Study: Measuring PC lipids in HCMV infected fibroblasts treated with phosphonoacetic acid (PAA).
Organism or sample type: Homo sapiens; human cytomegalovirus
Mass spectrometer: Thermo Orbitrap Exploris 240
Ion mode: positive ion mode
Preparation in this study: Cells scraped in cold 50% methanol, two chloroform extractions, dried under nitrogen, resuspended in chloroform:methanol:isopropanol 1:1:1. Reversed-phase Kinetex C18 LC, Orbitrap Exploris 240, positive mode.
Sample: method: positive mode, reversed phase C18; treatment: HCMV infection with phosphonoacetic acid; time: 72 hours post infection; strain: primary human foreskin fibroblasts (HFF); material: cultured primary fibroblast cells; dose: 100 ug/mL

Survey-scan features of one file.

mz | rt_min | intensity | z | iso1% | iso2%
684.629 | 9.50 | 1.3e5 | - | - | -
727.679 | 9.50 | 1.1e5 | - | - | -
761.786 | 9.50 | 1.0e5 | - | - | -
685.633 | 9.50 | 1.0e5 | - | - | -
689.584 | 9.50 | 9.8e4 | - | - | -
738.752 | 9.50 | 7.7e4 | - | - | -
582.862 | 9.50 | 6.3e4 | - | - | -
678.675 | 9.51 | 1.9e5 | 1 | 50 | -
385.347 | 9.51 | 1.7e5 | - | - | -
765.780 | 9.51 | 1.6e5 | - | - | -
766.783 | 9.51 | 1.4e5 | - | - | -
846.694 | 9.51 | 1.1e5 | - | - | -
768.722 | 9.51 | 9.9e4 | - | - | -
558.452 | 9.51 | 7.6e4 | - | - | -
332.331 | 9.51 | 7.4e4 | - | - | -
236.173 | 9.51 | 7.1e4 | - | - | -
664.660 | 9.53 | 6.2e5 | 1 | 54 | -
646.650 | 9.53 | 2.6e5 | 1 | 52 | -
751.765 | 9.53 | 2.2e5 | - | - | -
686.642 | 9.53 | 2.0e5 | 1 | 51 | -
694.634 | 9.53 | 1.2e5 | 1 | 59 | -
422.326 | 9.53 | 1.1e5 | - | - | -
805.687 | 9.53 | 6.7e4 | - | - | -
283.263 | 9.54 | 9.8e4 | - | - | -
736.681 | 9.54 | 7.4e4 | - | - | -
808.584 | 9.54 | 6.6e4 | - | - | -
488.872 | 9.56 | 9.7e4 | - | - | -
840.683 | 9.56 | 8.9e4 | - | - | -
1058.836 | 9.56 | 8.8e4 | - | - | -
394.347 | 9.58 | 1.1e5 | - | - | -
665.569 | 9.58 | 8.5e4 | - | - | -
1063.790 | 9.58 | 7.4e4 | - | - | -
210.185 | 9.58 | 7.0e4 | - | - | -
476.906 | 9.58 | 6.4e4 | - | - | -
934.726 | 9.58 | 6.4e4 | - | - | -
496.420 | 9.58 | 6.3e4 | - | - | -
295.190 | 9.58 | 6.3e4 | - | - | -
864.626 | 9.58 | 6.2e4 | - | - | -
880.715 | 9.59 | 1.6e5 | 1 | 86 | -
862.646 | 9.59 | 7.7e4 | - | - | -
874.717 | 9.61 | 2.0e5 | 1 | 36 | -
804.684 | 9.61 | 1.2e5 | - | - | -
1075.713 | 9.61 | 9.3e4 | - | - | -
647.458 | 9.62 | 3.9e5 | 1 | 53 | -
830.699 | 9.62 | 3.5e5 | 1 | 68 | 25
467.382 | 9.62 | 6.5e4 | - | - | -
858.694 | 9.66 | 4.4e5 | 1 | 49 | -
447.347 | 9.66 | 1.1e5 | - | - | -
880.677 | 9.67 | 1.5e5 | 1 | 50 | -
591.436 | 9.67 | 6.3e4 | - | - | -
873.713 | 9.69 | 7.2e5 | - | - | -
856.715 | 9.69 | 2.0e5 | 1 | 68 | -
492.884 | 9.69 | 7.9e4 | - | - | -
540.446 | 9.69 | 7.6e4 | - | - | -
559.494 | 9.69 | 7.5e4 | - | - | -
972.740 | 9.69 | 7.4e4 | - | - | -
369.352 | 9.69 | 6.9e4 | - | - | -
530.420 | 9.69 | 6.3e4 | - | - | -
1056.683 | 9.70 | 7.4e4 | - | - | -
682.486 | 9.70 | 6.5e4 | - | - | -
922.725 | 9.72 | 5.8e5 | 1 | 63 | -
582.862 | 9.72 | 8.5e4 | - | - | -
705.421 | 9.72 | 6.7e4 | - | - | -
779.796 | 9.74 | 4.3e5 | 1 | 59 | -
765.780 | 9.74 | 2.5e5 | 1 | 52 | -
804.605 | 9.74 | 6.8e4 | - | - | -
660.665 | 9.75 | 6.1e5 | 1 | 40 | -
700.657 | 9.75 | 3.3e5 | 1 | 45 | 33
737.749 | 9.75 | 2.2e5 | 1 | 54 | -
751.765 | 9.75 | 1.6e5 | - | - | -
661.617 | 9.75 | 1.1e5 | - | - | -
384.347 | 9.75 | 7.4e4 | - | - | -
712.486 | 9.77 | 7.5e4 | - | - | -
625.236 | 9.77 | 7.4e4 | - | - | -
238.167 | 9.77 | 7.3e4 | - | - | -
278.245 | 9.77 | 7.0e4 | - | - | -
838.838 | 9.77 | 6.6e4 | - | - | -
453.478 | 9.78 | 7.8e4 | - | - | -
779.557 | 9.78 | 7.6e4 | - | - | -
226.199 | 9.80 | 1.0e5 | - | - | -
948.741 | 9.82 | 3.3e5 | 1 | 62 | -
698.629 | 9.82 | 1.3e5 | - | - | -
974.756 | 9.82 | 1.2e5 | - | - | -
332.331 | 9.82 | 8.7e4 | - | - | -
628.602 | 9.83 | 1.4e5 | - | - | -
424.897 | 9.83 | 1.1e5 | - | - | -
699.256 | 9.83 | 7.7e4 | - | - | -
727.681 | 9.83 | 7.3e4 | - | - | -
533.439 | 9.85 | 6.7e4 | - | - | -
716.677 | 9.85 | 6.2e4 | - | - | -
906.730 | 9.87 | 9.7e4 | - | - | -
300.072 | 9.87 | 9.5e4 | - | - | -
225.209 | 9.87 | 9.2e4 | - | - | -
975.761 | 9.87 | 9.1e4 | - | - | -
577.421 | 9.87 | 8.4e4 | - | - | -
718.837 | 9.87 | 6.4e4 | - | - | -
696.650 | 9.88 | 1.9e5 | - | - | -
1390.975 | 9.88 | 1.8e5 | 1 | 84 | -
660.614 | 9.88 | 1.8e5 | - | - | -
738.698 | 9.88 | 9.0e4 | - | - | -
780.744 | 9.88 | 9.0e4 | - | - | -
324.247 | 9.88 | 8.3e4 | - | - | -
912.741 | 9.90 | 1.3e5 | - | - | -
1395.930 | 9.90 | 1.2e5 | 1 | 94 | -
886.725 | 9.90 | 1.0e5 | - | - | -
1373.950 | 9.90 | 9.5e4 | - | - | -
665.569 | 9.90 | 8.2e4 | - | - | -
438.379 | 9.90 | 6.7e4 | - | - | -
700.253 | 9.90 | 6.5e4 | - | - | -
804.603 | 9.90 | 6.4e4 | - | - | -
1000.773 | 9.91 | 8.8e4 | - | - | -
624.847 | 9.93 | 9.1e4 | - | - | -
306.290 | 9.93 | 7.4e4 | - | - | -
467.494 | 9.95 | 7.3e4 | - | - | -
1416.991 | 9.96 | 1.7e5 | 1 | 105 | -
1421.947 | 9.96 | 1.2e5 | - | - | -
924.740 | 9.98 | 3.4e5 | - | - | -
722.666 | 9.98 | 1.8e5 | - | - | -
764.712 | 9.98 | 1.2e5 | - | - | -
311.234 | 9.98 | 9.9e4 | - | - | -
1440.990 | 9.98 | 7.4e4 | - | - | -
556.442 | 9.99 | 6.4e4 | - | - | -
453.478 | 9.99 | 6.3e4 | - | - | -
338.284 | 10.01 | 1.3e5 | - | - | -
913.745 | 10.01 | 8.7e4 | - | - | -
925.745 | 10.03 | 1.9e5 | - | - | -
1422.950 | 10.03 | 9.5e4 | - | - | -
379.916 | 10.03 | 9.5e4 | - | - | -
908.258 | 10.03 | 7.3e4 | - | - | -
394.347 | 10.03 | 7.2e4 | - | - | -
318.244 | 10.03 | 6.6e4 | - | - | -
951.760 | 10.06 | 1.7e5 | - | - | -
810.600 | 10.06 | 7.6e4 | - | - | -
821.190 | 10.06 | 6.7e4 | - | - | -
702.661 | 10.06 | 6.4e4 | - | - | -
217.107 | 10.07 | 6.9e4 | - | - | -
687.201 | 10.09 | 7.9e4 | - | - | -
820.521 | 10.11 | 1.7e5 | - | - | -
338.284 | 10.11 | 1.3e5 | - | - | -
444.405 | 10.11 | 8.1e4 | - | - | -
510.052 | 10.11 | 7.3e4 | - | - | -
950.756 | 10.12 | 2.4e5 | - | - | -
874.725 | 10.12 | 2.1e5 | 1 | 55 | -
1443.006 | 10.12 | 1.5e5 | 1 | 96 | -
838.838 | 10.12 | 7.0e4 | - | - | -
1058.698 | 10.12 | 6.5e4 | - | - | -
901.745 | 10.14 | 6.7e5 | 1 | 36 | 9
1200.392 | 10.14 | 1.3e5 | - | - | -
680.703 | 10.14 | 9.0e4 | 1 | 64 | -
882.730 | 10.14 | 7.5e4 | - | - | -
858.731 | 10.15 | 1.0e5 | 1 | 67 | -
604.603 | 10.15 | 8.0e4 | - | - | -
862.647 | 10.15 | 7.4e4 | - | - | -
244.227 | 10.15 | 6.9e4 | - | - | -
496.420 | 10.15 | 6.6e4 | - | - | -
1392.989 | 10.17 | 1.4e5 | 1 | 91 | -
726.502 | 10.17 | 8.1e4 | - | - | -
926.757 | 10.19 | 7.4e5 | 1 | 63 | -
1397.946 | 10.19 | 8.2e4 | 1 | 88 | 86
815.586 | 10.19 | 6.6e4 | - | - | -
630.618 | 10.20 | 7.7e5 | 1 | 36 | -
1445.943 | 10.20 | 2.1e5 | 1 | 105 | 74
550.410 | 10.20 | 9.5e4 | - | - | -
311.234 | 10.20 | 9.3e4 | - | - | -
213.204 | 10.20 | 8.8e4 | - | - | -
1419.005 | 10.22 | 6.5e5 | 1 | 93 | 48
1401.980 | 10.22 | 1.7e5 | 1 | 99 | -
953.775 | 10.22 | 1.1e5 | - | - | -
762.592 | 10.22 | 6.8e4 | - | - | -
1423.961 | 10.23 | 4.3e5 | 1 | 78 | 39
1467.926 | 10.23 | 1.2e5 | 1 | 97 | 70
251.164 | 10.23 | 6.9e4 | - | - | -
467.382 | 10.25 | 7.9e4 | - | - | -
816.703 | 10.25 | 7.8e4 | - | - | -
492.884 | 10.25 | 6.5e4 | - | - | -
1422.016 | 10.27 | 1.1e5 | - | - | -
206.190 | 10.27 | 8.6e4 | - | - | -
884.745 | 10.27 | 6.4e4 | - | - | -
304.229 | 10.27 | 6.3e4 | - | - | -
976.772 | 10.28 | 1.3e5 | 1 | 75 | -
1469.022 | 10.30 | 1.6e5 | 1 | 91 | -
626.282 | 10.30 | 7.2e4 | - | - | -
1473.972 | 10.32 | 2.1e5 | - | - | -
570.457 | 10.32 | 9.0e4 | - | - | -
1493.942 | 10.32 | 8.2e4 | 1 | 77 | 108
559.493 | 10.32 | 7.1e4 | - | - | -
724.681 | 10.33 | 2.8e5 | 1 | 43 | -
808.775 | 10.33 | 1.6e5 | - | - | -
766.729 | 10.33 | 1.6e5 | - | - | -
1427.993 | 10.33 | 1.6e5 | 1 | 72 | -
1002.788 | 10.33 | 1.1e5 | - | - | -
729.637 | 10.33 | 9.9e4 | - | - | -
780.744 | 10.33 | 7.7e4 | - | - | -
779.557 | 10.33 | 7.5e4 | - | - | -
1445.021 | 10.35 | 4.2e5 | 1 | 91 | -
719.436 | 10.35 | 6.4e4 | - | - | -
1449.977 | 10.36 | 2.9e5 | 1 | 87 | -
1471.959 | 10.36 | 1.4e5 | 1 | 77 | -
612.182 | 10.36 | 8.6e4 | - | - | -
1452.991 | 10.36 | 8.0e4 | - | - | -
205.086 | 10.36 | 7.5e4 | - | - | -
492.884 | 10.36 | 7.3e4 | - | - | -
517.447 | 10.38 | 6.7e4 | - | - | -
767.733 | 10.38 | 6.6e4 | - | - | -
591.437 | 10.38 | 6.3e4 | - | - | -
419.316 | 10.40 | 8.4e4 | - | - | -
324.247 | 10.40 | 7.3e4 | - | - | -
914.755 | 10.40 | 7.1e4 | - | - | -
512.415 | 10.40 | 6.4e4 | - | - | -
1433.021 | 10.41 | 1.4e5 | 1 | 88 | -
990.784 | 10.41 | 1.2e5 | - | - | -
1437.978 | 10.41 | 9.9e4 | 1 | 95 | -
515.891 | 10.41 | 9.2e4 | - | - | -
952.771 | 10.43 | 1.5e5 | - | - | -
750.697 | 10.43 | 1.4e5 | 1 | 70 | -
834.791 | 10.43 | 1.0e5 | - | - | -
488.872 | 10.43 | 7.1e4 | - | - | -
1003.794 | 10.43 | 7.0e4 | - | - | -
579.445 | 10.43 | 6.3e4 | - | - | -
1274.415 | 10.44 | 1.2e5 | - | - | -
1495.035 | 10.44 | 8.0e4 | 1 | 66 | -
497.381 | 10.44 | 7.1e4 | - | - | -
558.451 | 10.44 | 6.2e4 | - | - | -
560.871 | 10.46 | 9.9e4 | - | - | -
1403.995 | 10.46 | 9.3e4 | - | - | -
236.173 | 10.46 | 7.4e4 | - | - | -
908.258 | 10.46 | 7.3e4 | - | - | -
530.420 | 10.46 | 6.5e4 | - | - | -
1471.035 | 10.48 | 2.3e5 | 1 | 93 | -
1426.980 | 10.48 | 1.6e5 | - | - | -
1476.994 | 10.48 | 1.5e5 | - | - | -
1497.971 | 10.48 | 1.0e5 | 1 | 110 | -
1447.961 | 10.48 | 9.7e4 | 1 | 89 | -
211.194 | 10.48 | 6.6e4 | - | - | -
1421.020 | 10.49 | 2.8e5 | 1 | 82 | 43
812.655 | 10.49 | 2.5e5 | - | - | -
610.624 | 10.49 | 8.9e4 | - | - | -
1405.001 | 10.51 | 9.6e4 | - | - | -
394.347 | 10.51 | 7.9e4 | - | - | -
1470.952 | 10.51 | 6.2e4 | - | - | -
453.367 | 10.52 | 1.0e5 | - | - | -
687.201 | 10.52 | 6.5e4 | - | - | -
978.787 | 10.54 | 1.3e5 | 1 | 51 | -
550.410 | 10.54 | 8.4e4 | - | - | -
485.467 | 10.54 | 6.2e4 | - | - | -
590.478 | 10.56 | 1.1e5 | - | - | -
318.244 | 10.56 | 8.8e4 | - | - | -
940.772 | 10.56 | 8.0e4 | - | - | -
582.862 | 10.56 | 7.2e4 | - | - | -
286.301 | 10.56 | 6.9e4 | - | - | -
1451.991 | 10.57 | 5.6e5 | 1 | 90 | 50
1430.011 | 10.57 | 3.0e5 | 1 | 76 | 28
1473.975 | 10.57 | 2.9e5 | 1 | 108 | 76
1495.957 | 10.57 | 2.0e5 | 1 | 54 | -
712.486 | 10.57 | 8.8e4 | - | - | -
512.416 | 10.59 | 7.1e4 | - | - | -
559.493 | 10.60 | 7.8e4 | - | - | -
1028.293 | 10.60 | 7.2e4 | - | - | -
924.739 | 10.62 | 7.5e4 | - | - | -
632.634 | 10.64 | 2.8e5 | 1 | 40 | -
834.523 | 10.64 | 8.0e4 | - | - | -
1497.052 | 10.65 | 1.1e5 | 1 | 97 | -
518.384 | 10.65 | 9.9e4 | - | - | -
496.420 | 10.65 | 6.2e4 | - | - | -
1473.052 | 10.67 | 4.1e5 | 1 | 73 | -
592.457 | 10.67 | 8.2e4 | - | - | -
930.779 | 10.67 | 7.9e4 | - | - | -
1503.010 | 10.67 | 6.6e4 | - | - | -
1478.007 | 10.68 | 2.2e5 | 1 | 96 | -
1456.022 | 10.68 | 1.1e5 | 1 | 78 | -
699.256 | 10.68 | 8.6e4 | - | - | -
306.277 | 10.68 | 7.3e4 | - | - | -
468.389 | 10.68 | 6.5e4 | - | - | -
1499.990 | 10.70 | 1.3e5 | 1 | 82 | 73
463.426 | 10.70 | 7.2e4 | - | - | -
278.245 | 10.70 | 6.8e4 | - | - | -
626.647 | 10.70 | 6.5e4 | - | - | -
612.182 | 10.70 | 6.2e4 | - | - | -
1305.364 | 10.72 | 1.1e5 | - | - | -
591.436 | 10.72 | 6.5e4 | - | - | -
1348.430 | 10.73 | 1.6e5 | - | - | -
1427.994 | 10.73 | 1.1e5 | - | - | -
611.185 | 10.73 | 9.5e4 | - | - | -
1449.975 | 10.73 | 8.4e4 | - | - | -
1522.976 | 10.73 | 8.1e4 | - | - | -
838.838 | 10.73 | 7.8e4 | - | - | -
1462.057 | 10.73 | 7.8e4 | - | - | -
491.392 | 10.73 | 6.5e4 | - | - | -
928.772 | 10.75 | 2.9e5 | 1 | 75 | -
954.788 | 10.75 | 2.6e5 | 1 | 68 | 29
906.259 | 10.75 | 9.2e4 | - | - | -
488.872 | 10.75 | 8.0e4 | - | - | -
574.446 | 10.75 | 7.0e4 | - | - | -
306.290 | 10.77 | 6.7e4 | - | - | -
1499.067 | 10.78 | 1.6e5 | 1 | 71 | -
1461.052 | 10.78 | 1.3e5 | - | - | -
740.676 | 10.78 | 9.4e4 | - | - | -
531.462 | 10.78 | 7.9e4 | - | - | -
443.220 | 10.78 | 7.8e4 | - | - | -
1428.995 | 10.78 | 7.8e4 | - | - | -
1423.037 | 10.80 | 1.2e5 | 1 | 93 | -
980.803 | 10.80 | 1.1e5 | - | - | -
467.382 | 10.80 | 6.4e4 | - | - | -
1450.056 | 10.81 | 1.7e5 | 1 | 57 | -
1455.013 | 10.81 | 1.2e5 | - | - | -
1476.995 | 10.81 | 9.1e4 | - | - | -
651.866 | 10.81 | 7.1e4 | - | - | -
207.186 | 10.81 | 6.5e4 | - | - | -
266.223 | 10.81 | 6.4e4 | - | - | -
752.713 | 10.83 | 1.1e5 | - | - | -
510.052 | 10.83 | 7.3e4 | - | - | -
836.806 | 10.83 | 6.8e4 | - | - | -
794.760 | 10.83 | 6.5e4 | - | - | -
1504.020 | 10.85 | 1.3e5 | 1 | 89 | -
1432.025 | 10.86 | 7.4e4 | 1 | 95 | -
213.204 | 10.86 | 7.1e4 | - | - | -
1004.803 | 10.86 | 7.1e4 | - | - | -
908.259 | 10.86 | 6.7e4 | - | - | -
497.381 | 10.86 | 6.5e4 | - | - | -
439.462 | 10.88 | 7.9e4 | - | - | -
300.072 | 10.89 | 6.8e4 | - | - | -
1475.067 | 10.91 | 3.8e5 | 1 | 104 | 53
766.691 | 10.91 | 1.7e5 | 1 | 55 | -
1502.006 | 10.91 | 1.4e5 | 1 | 73 | -
562.446 | 10.91 | 1.1e5 | - | - | -
872.649 | 10.91 | 8.7e4 | - | - | -
626.282 | 10.91 | 7.0e4 | - | - | -
1523.988 | 10.93 | 1.2e5 | 1 | 91 | -
850.785 | 10.93 | 9.8e4 | - | - | -
467.493 | 10.93 | 7.7e4 | - | - | -
862.648 | 10.93 | 7.7e4 | - | - | -
550.410 | 10.93 | 7.7e4 | - | - | -
1480.023 | 10.94 | 2.7e5 | 1 | 81 | 57
1458.041 | 10.94 | 1.4e5 | 1 | 82 | -
624.847 | 10.94 | 8.1e4 | - | - | -
1006.820 | 10.94 | 7.2e4 | - | - | -
533.439 | 10.94 | 6.5e4 | - | - | -
324.247 | 10.94 | 6.3e4 | - | - | -
733.556 | 10.96 | 7.9e4 | - | - | -
492.884 | 10.97 | 9.7e4 | - | - | -
512.415 | 10.97 | 7.2e4 | - | - | -
821.191 | 10.97 | 7.0e4 | - | - | -
682.487 | 10.99 | 7.1e4 | - | - | -
792.708 | 11.01 | 1.8e5 | 1 | 75 | -
700.627 | 11.01 | 1.3e5 | - | - | -
1378.385 | 11.01 | 8.3e4 | 1 | 112 | 107
784.721 | 11.01 | 7.0e4 | - | - | -
575.175 | 11.01 | 6.3e4 | - | - | -
876.801 | 11.02 | 1.2e5 | - | - | -
705.421 | 11.02 | 8.3e4 | - | - | -
488.872 | 11.04 | 8.8e4 | - | - | -
517.447 | 11.04 | 7.4e4 | - | - | -
835.239 | 11.05 | 1.0e5 | 1 | 45 | -
834.754 | 11.05 | 8.3e4 | - | - | -
217.107 | 11.05 | 7.3e4 | - | - | -
251.164 | 11.07 | 6.9e4 | - | - | -
819.726 | 11.12 | 8.7e4 | - | - | -
780.708 | 11.12 | 7.9e4 | - | - | -
498.243 | 11.12 | 7.3e4 | - | - | -
719.437 | 11.12 | 6.2e4 | - | - | -
956.802 | 11.13 | 7.6e4 | - | - | -
496.420 | 11.13 | 6.9e4 | - | - | -
237.196 | 11.15 | 7.6e4 | - | - | -
610.624 | 11.17 | 7.2e4 | - | - | -
352.898 | 11.20 | 1.5e5 | - | - | -
531.462 | 11.20 | 6.9e4 | - | - | -
311.294 | 11.20 | 6.3e4 | - | - | -
239.225 | 11.22 | 1.4e5 | - | - | -
726.502 | 11.22 | 9.8e4 | - | - | -
207.186 | 11.22 | 8.9e4 | - | - | -
443.220 | 11.22 | 8.1e4 | - | - | -
244.227 | 11.22 | 7.1e4 | - | - | -
778.554 | 11.23 | 1.2e5 | - | - | -
447.347 | 11.23 | 7.6e4 | - | - | -
863.691 | 11.25 | 8.1e5 | 1 | 80 | 19
885.673 | 11.25 | 7.4e5 | 1 | 66 | 24
768.707 | 11.25 | 4.7e5 | 1 | 54 | -
901.647 | 11.25 | 3.0e5 | 1 | 56 | -
852.801 | 11.25 | 2.6e5 | - | - | -
810.754 | 11.25 | 2.3e5 | - | - | -
838.785 | 11.25 | 1.9e5 | - | - | -
978.790 | 11.25 | 1.6e5 | - | - | -
824.770 | 11.25 | 1.2e5 | - | - | -
467.382 | 11.25 | 6.8e4 | - | - | -
804.604 | 11.25 | 6.3e4 | - | - | -
590.478 | 11.26 | 1.1e5 | - | - | -
545.439 | 11.26 | 8.9e4 | - | - | -
592.457 | 11.26 | 8.2e4 | - | - | -
818.723 | 11.28 | 1.6e5 | - | - | -
1453.402 | 11.28 | 1.5e5 | 1 | 113 | -
221.117 | 11.28 | 1.1e5 | - | - | -
577.421 | 11.28 | 1.1e5 | - | - | -
510.052 | 11.28 | 1.1e5 | - | - | -
821.190 | 11.28 | 7.7e4 | - | - | -
1451.401 | 11.30 | 1.3e5 | - | - | -
258.270 | 11.30 | 8.3e4 | - | - | -
680.703 | 11.30 | 7.2e4 | - | - | -
438.378 | 11.30 | 6.4e4 | - | - | -
369.352 | 11.31 | 2.8e5 | 1 | 30 | -
712.485 | 11.31 | 7.9e4 | - | - | -
